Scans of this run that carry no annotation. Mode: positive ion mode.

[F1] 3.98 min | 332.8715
* 95.0907   7.22%
* 99.0396   8.33%
* 123.1161   29.49%
* 129.0907   4.76%
* 140.1462   8.92%
* 143.0940   5.95%
* 145.0494   34.74%
* 155.1107   5.01%
* 159.0641   10.53%
* 184.0932   4.84%
* 184.1328   7.73%
* 195.8770   4.67%
* 202.1055   83.79%
* 203.1151   5.10%
* 216.1230   100.00%
* 217.0818   4.93%
* 217.1067   4.76%
* 217.1271   14.70%
* 227.1404   14.78%
* 228.1222   6.96%
* 228.1554   5.01%
* 234.1215   9.86%
* 240.1151   5.61%
* 245.1548   16.56%
* 247.0744   5.18%
* 253.1546   4.76%
* 269.0787   4.76%
* 285.1763   5.18%
* 286.0563   4.93%
* 286.1811   4.59%
* 313.1404   6.46%
* 319.9354   4.93%

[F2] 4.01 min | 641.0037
* 131.0887   5.23%
* 157.0836   5.23%
* 181.1595   6.12%
* 230.1216   5.73%
* 321.1030   7.21%
* 352.0985   6.32%
* 373.1776   5.33%
* 385.1478   5.43%
* 387.1802   5.43%
* 457.9811   5.53%
* 517.9645   7.11%
* 524.1031   5.63%
* 540.0128   11.16%
* 562.0141   6.62%
* 578.0895   5.33%
* 583.0293   8.29%
* 602.0236   100.00%
* 603.0195   24.49%
* 604.0285   12.24%
* 622.0345   10.17%
* 625.2471   9.08%
* 631.0460   6.41%
* 641.0062   21.03%

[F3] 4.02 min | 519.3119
* 110.0680   2.78%
* 123.1186   3.85%
* 135.1166   3.04%
* 147.0798   2.78%
* 148.0855   3.09%
* 163.1105   3.44%
* 178.0499   2.84%
* 185.1043   7.70%
* 199.0825   3.59%
* 200.0984   3.24%
* 207.0294   3.24%
* 216.1203   4.61%
* 234.9137   3.39%
* 261.1243   4.81%
* 280.9324   3.04%
* 285.1761   3.14%
* 292.0056   2.84%
* 295.1126   3.70%
* 295.2180   3.14%
* 319.1374   100.00%
* 320.1371   17.16%
* 321.1481   2.99%
* 322.1237   3.19%
* 325.2035   3.34%
* 337.1962   3.39%
* 355.1793   2.73%
* 372.1307   3.34%
* 379.2149   2.84%
* 421.0522   3.49%
* 461.0359   2.78%
* 461.3157   5.72%
* 501.2390   2.73%
* 501.2990   23.95%
* 502.3187   12.26%
* 517.2756   2.84%
* 519.3130   96.29%

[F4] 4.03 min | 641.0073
* 141.0361   8.40%
* 208.0654   6.56%
* 213.1250   18.96%
* 227.0994   7.38%
* 268.0968   7.68%
* 268.9798   6.25%
* 336.0901   5.94%
* 337.1960   6.25%
* 339.1620   7.17%
* 339.2498   6.76%
* 342.1751   6.56%
* 353.1996   5.43%
* 395.9690   5.74%
* 416.9570   7.07%
* 430.2580   5.53%
* 449.1714   9.01%
* 456.9716   6.05%
* 469.1488   6.05%
* 499.9431   7.07%
* 508.1702   7.07%
* 517.0260   6.15%
* 546.2231   21.20%
* 547.1986   8.71%
* 547.2266   11.17%
* 561.2096   6.46%
* 581.9994   6.76%
* 596.7438   5.84%
* 602.0255   100.00%
* 603.0189   32.79%
* 622.0251   44.78%
* 637.9457   6.97%
* 637.9921   8.91%
* 638.0491   9.33%
* 638.2602   5.84%
* 639.3959   5.64%
* 641.0121   13.43%

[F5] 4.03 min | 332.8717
* 99.0497   7.93%
* 102.0906   12.16%
* 114.1289   4.76%
* 120.0796   5.20%
* 123.1184   29.25%
* 145.0527   22.29%
* 159.0635   27.93%
* 160.0651   9.43%
* 162.0775   11.36%
* 166.1575   4.67%
* 169.1033   10.13%
* 202.1084   100.00%
* 203.1130   8.54%
* 205.1199   4.67%
* 215.1218   5.37%
* 216.1237   62.21%
* 217.1013   9.52%
* 217.1304   10.13%
* 227.0125   4.93%
* 227.1259   5.64%
* 228.1250   10.66%
* 242.1344   5.20%
* 243.1560   4.85%
* 245.1568   15.33%
* 253.0386   6.43%
* 255.1581   5.11%
* 259.1147   5.73%
* 272.0973   6.34%
* 280.0925   5.37%
* 284.0498   5.29%
* 287.0940   6.52%
* 296.1187   4.93%
* 298.2087   6.79%
* 313.1373   5.46%
* 331.2292   5.99%

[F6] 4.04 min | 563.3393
* 106.0415   1.84%
* 149.1369   1.39%
* 169.9916   1.70%
* 198.1615   1.29%
* 231.0776   2.04%
* 289.0717   1.61%
* 300.0786   1.86%
* 305.1573   1.84%
* 347.0569   1.41%
* 361.0955   1.29%
* 361.1498   1.57%
* 363.1623   56.15%
* 364.1620   8.13%
* 409.1644   1.27%
* 437.2313   1.63%
* 462.8002   1.31%
* 469.3076   3.94%
* 471.2509   3.88%
* 472.4767   1.29%
* 474.1698   1.96%
* 474.2146   2.12%
* 475.2256   1.27%
* 486.9978   1.41%
* 487.3247   4.51%
* 488.3218   3.31%
* 505.3303   4.39%
* 506.3430   2.25%
* 527.2269   1.68%
* 527.3162   15.22%
* 528.3270   6.37%
* 529.3362   2.53%
* 545.1667   1.61%
* 545.3279   37.55%
* 546.3384   10.52%
* 547.3431   3.51%
* 563.3414   100.00%

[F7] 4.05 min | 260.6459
* 107.0510   23.27%
* 108.0603   4.31%
* 109.0669   4.37%
* 119.0876   2.96%
* 121.0642   5.13%
* 123.1175   3.87%
* 125.0178   4.72%
* 126.0272   24.84%
* 127.0322   32.54%
* 133.0653   5.47%
* 133.1049   6.73%
* 135.0830   6.20%
* 137.0946   4.21%
* 159.1231   4.97%
* 170.0119   10.72%
* 170.0744   28.59%
* 171.1166   3.24%
* 175.1171   3.55%
* 177.1277   29.61%
* 178.1321   7.23%
* 179.1397   3.14%
* 181.1005   2.93%
* 185.0984   100.00%
* 186.1045   44.75%
* 187.0942   5.35%
* 188.1082   3.27%
* 189.1251   4.15%
* 191.1427   14.43%
* 209.1165   7.07%
* 217.1618   4.03%
* 223.1263   4.78%
* 229.0889   28.17%
* 230.0943   11.57%
* 235.1335   35.08%
* 236.1348   3.81%
* 249.1456   4.24%

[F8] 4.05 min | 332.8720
* 110.0783   6.51%
* 123.1206   16.17%
* 132.1048   6.70%
* 137.0653   5.36%
* 142.1236   7.28%
* 144.1004   6.41%
* 145.0500   12.15%
* 146.0549   5.07%
* 156.1057   5.07%
* 159.0658   16.46%
* 160.0653   6.12%
* 185.1077   5.07%
* 187.1052   7.85%
* 188.0897   7.85%
* 202.1071   100.00%
* 203.1097   6.89%
* 209.1255   5.26%
* 216.1225   57.13%
* 227.1381   8.90%
* 228.1217   11.68%
* 233.0972   7.94%
* 237.2088   5.45%
* 239.0373   5.07%
* 239.0642   7.18%
* 242.9266   6.12%
* 245.1564   9.57%
* 246.1431   8.51%
* 250.1458   6.60%
* 286.1765   6.32%
* 319.1056   6.51%

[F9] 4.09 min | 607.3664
* 123.1205   1.44%
* 166.1644   1.31%
* 184.0745   1.39%
* 193.0657   1.37%
* 195.0747   1.22%
* 217.1160   1.61%
* 220.9342   1.70%
* 236.1296   1.35%
* 237.0084   1.35%
* 240.0633   1.24%
* 244.1240   1.76%
* 268.1046   1.31%
* 295.1420   2.02%
* 309.0386   1.26%
* 322.1441   1.54%
* 339.2170   1.28%
* 340.3951   1.31%
* 376.2718   1.59%
* 407.1885   18.52%
* 408.1252   1.68%
* 408.1973   2.35%
* 409.1921   1.39%
* 416.1826   1.28%
* 435.3193   1.26%
* 447.7100   1.87%
* 515.2653   2.29%
* 549.3610   1.50%
* 550.3622   1.35%
* 551.3541   1.46%
* 571.3412   4.96%
* 572.3470   2.02%
* 584.9998   1.65%
* 589.3527   26.83%
* 590.3662   5.53%
* 591.3555   1.76%
* 607.3693   100.00%

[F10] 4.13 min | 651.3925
* 103.0443   3.20%
* 107.0865   3.06%
* 152.1169   2.71%
* 226.9412   1.84%
* 233.0340   2.44%
* 243.0314   2.09%
* 247.0753   2.29%
* 248.0916   1.88%
* 253.0319   1.88%
* 259.0997   1.98%
* 268.0993   8.49%
* 293.1014   2.61%
* 296.0924   1.84%
* 298.8794   1.84%
* 324.1877   1.91%
* 357.2451   2.19%
* 392.1476   2.02%
* 393.2170   2.75%
* 416.9198   3.20%
* 441.0750   2.23%
* 451.2206   17.25%
* 451.2664   2.12%
* 452.2177   3.48%
* 591.3427   2.40%
* 593.3666   3.69%
* 615.3668   4.21%
* 616.3617   2.50%
* 622.0267   2.40%
* 633.3810   27.91%
* 634.3828   9.91%
* 635.3790   3.55%
* 651.3932   100.00%

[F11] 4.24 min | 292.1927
* 102.0940   4.58%
* 108.0556   4.94%
* 109.1006   4.21%
* 116.0418   4.14%
* 116.1152   3.85%
* 123.1186   13.09%
* 140.1465   5.60%
* 143.0897   3.92%
* 145.0498   10.17%
* 147.1161   5.67%
* 155.0851   4.50%
* 159.0678   14.69%
* 166.1573   4.14%
* 173.0335   3.85%
* 173.1200   5.60%
* 182.1373   4.36%
* 184.1660   4.00%
* 190.9640   3.92%
* 193.1384   3.92%
* 202.1080   100.00%
* 203.1163   6.10%
* 209.1260   6.03%
* 214.1125   4.14%
* 216.1241   23.18%
* 217.1560   4.36%
* 218.0966   4.36%
* 227.1420   5.67%
* 228.1185   4.80%
* 233.1196   6.62%
* 234.1508   4.00%
* 245.1446   13.66%
* 246.1481   5.89%
* 250.1428   4.50%

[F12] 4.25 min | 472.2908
* 99.0458   4.62%
* 101.0248   6.66%
* 102.0960   9.20%
* 103.0794   3.25%
* 115.0396   7.50%
* 121.1060   2.17%
* 123.1191   6.26%
* 133.0896   2.57%
* 144.0665   3.13%
* 145.0526   6.57%
* 149.0963   2.76%
* 151.0547   3.10%
* 159.0666   19.27%
* 160.0724   2.54%
* 176.0930   3.28%
* 201.1139   18.09%
* 202.1174   2.08%
* 207.1231   2.48%
* 213.0632   2.29%
* 216.1230   100.00%
* 217.1221   13.94%
* 218.1266   4.46%
* 242.0238   2.32%
* 242.1339   5.89%
* 258.1710   73.34%
* 259.1735   14.06%
* 275.1107   15.65%
* 284.1845   6.16%
* 305.0866   2.54%
* 324.2191   4.71%
* 331.1896   3.34%
* 332.1726   2.04%
* 371.2149   6.04%
* 372.2391   2.48%
* 457.2755   7.19%
* 472.2854   11.03%

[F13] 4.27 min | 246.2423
* 102.0975   5.12%
* 106.0898   6.47%
* 108.9836   3.84%
* 124.0870   5.69%
* 125.0932   4.20%
* 132.9630   3.91%
* 143.0309   3.84%
* 174.1069   4.20%
* 184.2093   5.98%
* 195.0655   4.62%
* 204.2261   4.91%
* 215.1075   4.69%
* 216.0624   4.27%
* 217.9623   4.76%
* 228.2313   19.56%
* 229.2374   12.02%
* 246.2417   100.00%

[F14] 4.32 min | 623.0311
* 125.9915   3.70%
* 247.9346   3.91%
* 269.9357   4.39%
* 287.9478   3.64%
* 289.9441   7.07%
* 290.9278   4.53%
* 291.9369   5.81%
* 292.9205   3.22%
* 329.9580   3.81%
* 331.9532   12.04%
* 333.9509   3.71%
* 351.9603   9.36%
* 353.9564   6.59%
* 373.9630   3.55%
* 393.9713   23.17%
* 395.9682   4.63%
* 413.9777   15.45%
* 415.9738   14.06%
* 455.9892   20.39%
* 457.9836   5.91%
* 475.9962   22.80%
* 477.9923   38.05%
* 478.9931   4.49%
* 540.0099   100.00%
* 541.0139   11.65%
* 558.0218   34.72%
* 559.0271   4.47%
* 623.0370   88.71%

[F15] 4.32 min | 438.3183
* 97.0691   4.06%
* 124.1206   4.35%
* 151.0849   3.99%
* 160.0124   4.84%
* 160.9853   4.06%
* 164.0492   6.05%
* 172.0922   5.70%
* 173.1286   3.78%
* 177.0103   6.12%
* 183.0169   3.99%
* 184.1467   4.77%
* 185.0965   8.19%
* 189.0907   4.06%
* 195.1398   20.58%
* 198.1084   3.99%
* 207.1082   4.91%
* 210.1240   4.20%
* 214.1031   4.49%
* 215.1041   3.92%
* 220.1066   4.42%
* 252.9047   3.99%
* 291.0768   5.77%
* 298.2017   54.20%
* 299.2050   10.83%
* 311.8607   4.20%
* 313.1919   3.78%
* 314.2915   3.85%
* 338.2331   100.00%
* 339.2369   23.01%
* 360.0743   5.98%
* 377.7084   4.99%
* 381.2415   4.13%
* 395.1945   3.85%
* 419.0445   5.06%
* 438.3217   42.02%

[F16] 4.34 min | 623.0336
* 125.9923   3.47%
* 269.9359   5.05%
* 274.9328   4.07%
* 287.9487   4.06%
* 289.9452   6.45%
* 290.9292   3.65%
* 291.9404   3.52%
* 329.9583   3.72%
* 331.9539   10.74%
* 333.9483   4.50%
* 351.9614   7.29%
* 353.9574   4.90%
* 373.9652   4.05%
* 391.9744   3.86%
* 393.9718   22.74%
* 395.9679   4.54%
* 413.9780   16.82%
* 415.9756   14.78%
* 416.9645   3.41%
* 455.9898   20.28%
* 457.9838   6.42%
* 475.9953   23.34%
* 477.9904   39.20%
* 478.9891   4.08%
* 540.0066   100.00%
* 541.0116   10.94%
* 558.0177   33.07%
* 559.0193   3.90%
* 623.0337   90.33%

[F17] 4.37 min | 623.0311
* 289.9442   7.32%
* 329.9613   4.10%
* 331.9530   8.79%
* 351.9611   7.37%
* 353.9555   4.13%
* 373.9644   3.70%
* 393.9715   19.62%
* 395.9656   5.11%
* 413.9776   12.25%
* 415.9729   10.88%
* 455.9887   16.77%
* 457.9844   5.00%
* 475.9932   21.62%
* 477.9907   36.87%
* 540.0073   96.63%
* 541.0126   10.51%
* 558.0195   32.44%
* 559.0230   4.33%
* 623.0343   100.00%

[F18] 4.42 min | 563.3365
* 117.0611   7.19%
* 140.0753   5.64%
* 153.0546   5.73%
* 159.0661   7.28%
* 173.0997   6.01%
* 178.0510   5.28%
* 191.0494   5.46%
* 194.1207   5.19%
* 201.0189   7.01%
* 202.1055   13.92%
* 215.1496   5.28%
* 219.1422   4.91%
* 231.0063   7.37%
* 234.1139   6.37%
* 238.9114   5.19%
* 242.9201   7.64%
* 278.0880   6.10%
* 279.0763   5.00%
* 293.0679   6.19%
* 303.1503   5.55%
* 305.1481   7.55%
* 316.0436   5.64%
* 336.1607   7.10%
* 363.1622   49.58%
* 364.1663   20.75%
* 425.0878   5.19%
* 444.0989   5.19%
* 445.1732   5.28%
* 487.3127   5.46%
* 500.3321   6.10%
* 516.2473   7.01%
* 545.3275   8.28%
* 546.0621   4.91%
* 546.3448   9.83%
* 561.3362   14.20%
* 563.3381   100.00%

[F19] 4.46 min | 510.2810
* 98.0645   4.64%
* 112.0795   4.88%
* 118.9626   5.20%
* 123.0878   5.43%
* 126.0912   5.20%
* 157.1040   5.43%
* 163.1263   4.17%
* 169.1576   5.98%
* 175.0869   4.64%
* 184.1694   4.72%
* 202.1178   4.57%
* 224.1517   4.41%
* 226.1438   53.32%
* 227.1458   8.74%
* 242.0292   5.20%
* 246.9406   5.04%
* 247.0341   4.41%
* 256.1562   4.33%
* 258.0084   6.22%
* 271.0786   6.14%
* 279.2312   5.51%
* 295.2270   7.71%
* 309.1038   4.64%
* 318.1695   5.20%
* 320.2492   11.18%
* 326.8752   5.20%
* 338.2661   100.00%
* 339.2688   17.55%
* 354.8087   5.98%
* 356.2446   4.80%
* 356.2729   5.91%
* 357.2820   4.72%
* 380.9904   4.41%
* 383.0167   4.41%
* 414.1971   5.43%
* 492.2722   7.71%

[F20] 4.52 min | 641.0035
* 123.1145   5.49%
* 138.0191   4.54%
* 184.0915   4.38%
* 216.1219   11.38%
* 233.0661   5.10%
* 237.1057   4.46%
* 260.9432   4.54%
* 269.1057   4.86%
* 297.0892   8.68%
* 299.9866   5.26%
* 320.9851   7.01%
* 337.2064   5.57%
* 354.9304   5.57%
* 393.9756   5.89%
* 396.0771   5.41%
* 461.1343   4.62%
* 464.0815   4.22%
* 518.0000   7.01%
* 540.0292   6.37%
* 540.2430   5.18%
* 542.9772   4.22%
* 578.9649   4.46%
* 582.0142   5.26%
* 601.3584   4.38%
* 602.0228   100.00%
* 603.0285   13.54%
* 619.3398   4.70%
* 622.0310   9.39%
* 638.9757   4.70%
* 639.3893   5.49%
* 641.0115   11.30%

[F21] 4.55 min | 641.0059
* 169.0031   8.35%
* 195.1167   5.57%
* 202.1096   5.57%
* 216.1269   10.52%
* 232.0373   6.08%
* 252.9926   5.57%
* 257.1134   7.11%
* 296.0872   6.49%
* 304.6982   5.57%
* 309.2021   5.57%
* 311.0713   7.42%
* 311.9469   5.67%
* 313.1558   6.70%
* 337.1898   8.04%
* 347.0589   5.88%
* 364.0414   11.13%
* 365.0983   7.11%
* 366.1192   7.53%
* 373.9642   9.59%
* 378.2584   6.81%
* 394.2392   5.77%
* 398.9679   7.32%
* 440.2491   6.39%
* 479.9925   5.57%
* 499.9842   7.32%
* 519.9966   7.63%
* 540.0175   10.21%
* 541.0106   6.60%
* 582.0202   7.63%
* 601.8750   10.00%
* 602.0235   100.00%
* 603.0463   25.05%
* 605.0319   6.29%
* 633.0170   5.88%
* 641.0052   14.84%

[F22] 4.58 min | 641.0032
* 133.0902   9.56%
* 179.0564   5.04%
* 191.0514   4.87%
* 195.0732   4.69%
* 216.1244   7.61%
* 234.1112   9.64%
* 263.1360   7.43%
* 315.1033   7.61%
* 330.0528   5.13%
* 330.0768   4.78%
* 338.0818   4.69%
* 342.8684   4.96%
* 346.0388   13.62%
* 350.0243   5.75%
* 351.1751   4.87%
* 364.0507   61.52%
* 365.0514   7.61%
* 374.0166   4.87%
* 379.0184   5.31%
* 382.0573   5.75%
* 388.2196   4.69%
* 406.2677   4.87%
* 421.0138   5.22%
* 445.0726   4.87%
* 577.3551   4.69%
* 582.0150   8.94%
* 601.1341   5.13%
* 602.0224   100.00%
* 603.0005   7.08%
* 603.0308   8.85%
* 604.0406   7.97%
* 617.9882   7.70%
* 623.0176   6.99%
* 638.3131   9.64%
* 639.0347   5.31%

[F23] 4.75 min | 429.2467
* 105.0727   3.56%
* 122.1093   3.63%
* 123.1179   9.50%
* 129.0581   5.01%
* 133.0626   13.59%
* 141.0435   4.09%
* 145.0523   7.12%
* 159.0686   9.63%
* 161.0755   4.62%
* 170.9445   3.50%
* 171.9880   5.15%
* 190.0817   3.63%
* 202.1081   11.68%
* 203.1111   3.50%
* 209.1248   4.22%
* 211.1351   4.75%
* 216.1368   4.68%
* 231.0826   68.26%
* 241.9196   3.56%
* 243.0442   4.29%
* 256.1722   4.22%
* 259.0363   3.89%
* 286.1891   3.69%
* 302.2031   4.88%
* 314.9989   4.03%
* 326.2394   3.50%
* 329.0737   3.50%
* 337.0998   4.55%
* 371.2397   10.29%
* 409.1370   3.83%
* 411.2313   11.94%
* 427.2260   12.60%
* 429.2480   100.00%

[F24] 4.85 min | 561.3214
* 109.0993   3.36%
* 132.0960   4.37%
* 136.0640   4.09%
* 178.1255   3.59%
* 185.0932   4.15%
* 226.1099   3.42%
* 230.1171   2.97%
* 243.0518   5.89%
* 243.0889   4.03%
* 266.1761   3.31%
* 305.1788   3.53%
* 312.1726   3.76%
* 313.0176   3.25%
* 319.1547   3.08%
* 337.2015   3.36%
* 363.1605   32.57%
* 364.1670   5.38%
* 366.1779   3.31%
* 375.2346   3.53%
* 387.1313   3.20%
* 392.1752   3.53%
* 399.0781   3.64%
* 473.1915   3.36%
* 477.9741   3.70%
* 501.2971   5.89%
* 503.3146   3.98%
* 540.0077   4.60%
* 546.3351   4.82%
* 559.3024   19.79%
* 561.3251   100.00%

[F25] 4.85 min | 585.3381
* 123.1162   28.00%
* 140.1252   4.32%
* 145.0508   6.51%
* 149.0647   5.07%
* 159.0657   5.36%
* 160.0654   5.99%
* 162.0694   3.28%
* 166.1619   3.57%
* 176.0911   8.70%
* 202.1066   37.33%
* 211.1458   3.97%
* 216.1238   100.00%
* 217.1267   22.41%
* 258.0627   4.15%
* 304.1996   3.86%
* 315.1116   4.26%
* 320.9715   3.57%
* 324.2184   14.69%
* 325.2091   6.97%
* 325.2346   7.32%
* 331.1985   6.97%
* 357.1946   4.09%
* 370.1570   4.09%
* 371.1712   3.63%
* 371.2162   56.64%
* 372.2194   14.81%
* 397.2318   4.43%
* 411.2265   3.80%
* 426.7759   3.97%
* 431.9799   3.40%
* 439.0596   3.57%
* 445.0770   3.34%
* 487.2830   4.38%
* 558.0210   11.46%
* 583.2980   5.82%
* 585.3365   16.48%

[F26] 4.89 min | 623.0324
* 245.9379   4.43%
* 269.9371   4.95%
* 287.9477   4.35%
* 289.9432   6.06%
* 290.9285   5.13%
* 291.9395   4.04%
* 311.9474   3.63%
* 329.9595   4.18%
* 331.9543   13.27%
* 333.9511   4.17%
* 351.9590   10.17%
* 352.9441   4.36%
* 353.9568   5.01%
* 373.9635   3.81%
* 393.9712   27.56%
* 395.9696   5.41%
* 413.9774   16.21%
* 415.9734   15.63%
* 455.9877   19.75%
* 457.9811   7.26%
* 475.9937   24.69%
* 477.9896   42.18%
* 478.9888   5.76%
* 540.0063   100.00%
* 541.0116   12.01%
* 558.0153   34.51%
* 559.0178   4.44%
* 623.0323   97.77%

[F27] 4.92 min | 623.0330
* 287.9470   3.95%
* 289.9414   4.68%
* 290.9293   4.67%
* 291.9372   4.12%
* 329.9573   3.76%
* 331.9545   11.32%
* 351.9622   8.44%
* 353.9563   5.27%
* 373.9616   3.89%
* 393.9688   19.52%
* 395.9647   4.06%
* 413.9772   15.17%
* 415.9722   13.32%
* 455.9882   18.44%
* 457.9824   7.16%
* 475.9935   21.63%
* 477.9893   37.07%
* 478.9866   4.80%
* 540.0061   100.00%
* 541.0079   9.73%
* 558.0162   31.52%
* 559.0182   4.71%
* 623.0319   96.16%

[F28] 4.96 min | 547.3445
* 224.0381   1.28%
* 305.1541   2.06%
* 363.1609   53.56%
* 364.1622   8.40%
* 365.1784   1.89%
* 471.3265   3.90%
* 472.3271   1.24%
* 489.3343   2.88%
* 493.9805   1.20%
* 529.3340   58.74%
* 530.3417   16.09%
* 531.3486   3.44%
* 547.3448   100.00%

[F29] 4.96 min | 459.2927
* 118.0664   2.31%
* 123.1205   2.49%
* 124.9432   3.04%
* 156.1045   2.38%
* 189.0875   3.66%
* 195.1082   2.60%
* 217.1051   6.04%
* 218.1004   3.37%
* 242.1760   2.27%
* 249.0663   2.09%
* 257.0753   2.34%
* 263.0939   2.31%
* 275.1102   100.00%
* 276.1156   13.44%
* 277.1258   2.60%
* 282.8934   2.12%
* 285.9531   2.12%
* 286.1653   2.49%
* 301.1028   3.33%
* 309.1431   2.60%
* 332.2541   2.05%
* 337.2074   3.41%
* 339.2480   2.23%
* 369.2211   2.01%
* 382.1399   2.23%
* 383.1644   2.09%
* 383.2769   5.31%
* 416.3007   2.31%
* 421.3342   2.01%
* 441.2818   97.41%
* 442.2840   15.67%
* 443.2871   5.46%
* 453.1281   2.12%
* 459.2892   66.21%

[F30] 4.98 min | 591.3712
* 123.1177   1.02%
* 349.1854   1.73%
* 407.1885   22.75%
* 408.1914   4.53%
* 409.1930   0.91%
* 515.3514   2.48%
* 533.3644   5.11%
* 534.3726   1.21%
* 535.3771   1.18%
* 573.3635   44.46%
* 574.3641   12.61%
* 575.3655   4.41%
* 589.3550   1.69%
* 591.3699   100.00%

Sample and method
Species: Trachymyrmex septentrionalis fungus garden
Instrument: maXis
Study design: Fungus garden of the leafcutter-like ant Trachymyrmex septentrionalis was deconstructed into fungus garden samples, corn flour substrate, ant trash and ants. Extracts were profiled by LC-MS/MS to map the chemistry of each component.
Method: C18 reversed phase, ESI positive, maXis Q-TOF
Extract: dichloromethane:methanol 2:1
Material: fungus garden
Title: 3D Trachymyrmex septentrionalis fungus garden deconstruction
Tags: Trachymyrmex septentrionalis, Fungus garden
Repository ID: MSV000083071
